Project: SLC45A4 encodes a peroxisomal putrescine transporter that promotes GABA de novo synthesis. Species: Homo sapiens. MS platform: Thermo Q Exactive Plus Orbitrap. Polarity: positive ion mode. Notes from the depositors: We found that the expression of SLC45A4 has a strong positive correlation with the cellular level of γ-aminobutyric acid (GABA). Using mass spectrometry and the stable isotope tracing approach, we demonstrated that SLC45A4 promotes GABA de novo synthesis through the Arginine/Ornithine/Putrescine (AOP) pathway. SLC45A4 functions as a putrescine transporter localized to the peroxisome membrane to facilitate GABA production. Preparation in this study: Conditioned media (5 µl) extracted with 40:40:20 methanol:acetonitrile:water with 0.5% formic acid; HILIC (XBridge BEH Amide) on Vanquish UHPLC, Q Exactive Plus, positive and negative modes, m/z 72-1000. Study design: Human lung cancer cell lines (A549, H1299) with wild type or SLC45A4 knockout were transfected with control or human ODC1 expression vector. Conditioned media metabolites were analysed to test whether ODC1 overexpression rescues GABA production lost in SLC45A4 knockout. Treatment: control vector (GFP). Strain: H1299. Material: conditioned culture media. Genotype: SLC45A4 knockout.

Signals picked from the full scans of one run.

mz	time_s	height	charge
155.076	944	5.6e4	-
327.201	944	5.2e4	-
168.066	944	5.1e4	-
399.249	944	5.0e4	-
89.116	944	4.6e4	-
202.994	944	4.3e4	-
140.057	944	4.3e4	-
224.128	944	2.0e5	-
254.124	944	9.8e4	-
175.119	944	7.4e4	-
211.095	944	6.4e4	-
147.065	944	6.2e4	-
202.108	944	5.4e4	-
395.239	944	4.5e4	-
165.076	945	1.5e5	-
113.035	945	9.5e4	-
158.067	945	7.0e4	-
188.092	945	6.5e4	-
189.124	945	5.8e4	-
407.262	945	5.3e4	-
191.092	945	4.8e4	-
414.270	945	4.5e4	-
113.046	945	1.4e5	-
217.069	945	4.7e4	-
241.148	945	4.6e4	-
296.171	945	4.5e4	-
116.046	945	2.1e5	-
254.160	945	1.9e5	-
298.186	945	1.2e5	-
298.150	945	6.8e4	-
142.086	945	6.2e4	-
138.055	946	8.1e4	-
178.108	946	8.0e4	-
211.096	946	5.9e4	-
473.302	946	4.8e4	-
415.780	946	4.5e4	-
114.067	946	6.0e4	-
126.055	946	4.3e4	-
162.076	947	1.9e5	-
221.140	947	1.2e5	-
205.107	947	5.4e4	-
158.056	947	5.4e4	-
114.055	947	5.0e4	-
161.092	947	5.0e4	-
724.469	947	4.8e4	-
136.062	947	2.2e5	-
174.113	947	1.4e5	-
132.077	947	9.0e4	-
218.139	947	5.6e4	-
194.147	947	4.6e4	-
161.081	948	8.5e4	-
159.077	948	7.1e4	-
153.077	948	4.4e4	-
210.097	948	8.5e4	-
224.149	948	5.6e4	-
146.081	948	1.2e5	-
150.076	948	6.8e4	-
199.046	948	6.4e4	-
117.030	948	5.6e4	-
241.031	949	4.9e4	-
132.066	949	6.2e4	-
201.124	949	5.1e4	-
190.108	949	4.5e4	-
222.062	949	9.6e4	-
180.087	949	7.3e4	-
262.907	949	7.3e4	-
110.072	949	6.4e4	-
146.093	949	5.9e4	-
182.082	949	5.1e4	-
266.124	949	4.9e4	-
173.092	949	4.7e4	-
96.045	950	1.1e5	-
176.103	950	8.4e4	-
262.165	950	6.4e4	-
240.925	950	5.0e4	-
170.137	950	4.7e4	-
86.061	950	1.6e5	-
211.096	950	7.2e4	-
237.134	950	6.9e4	-
184.133	950	6.6e4	-
204.123	950	6.0e4	-
159.113	950	6.0e4	-
173.081	950	4.9e4	-
473.302	950	4.9e4	-
269.016	950	4.5e4	-
280.954	950	4.3e4	-
214.180	950	4.2e4	-
141.041	950	1.5e5	-
143.057	950	1.1e5	-
164.092	950	9.3e4	-
404.250	950	8.4e4	-
433.284	950	5.1e4	-
365.106	950	4.8e4	-
197.090	950	4.7e4	-
181.134	950	4.5e4	-
147.077	951	1.5e5	-
242.175	951	1.1e5	-
106.050	951	6.7e4	-
249.073	951	9.4e4	-
203.934	951	4.8e4	-
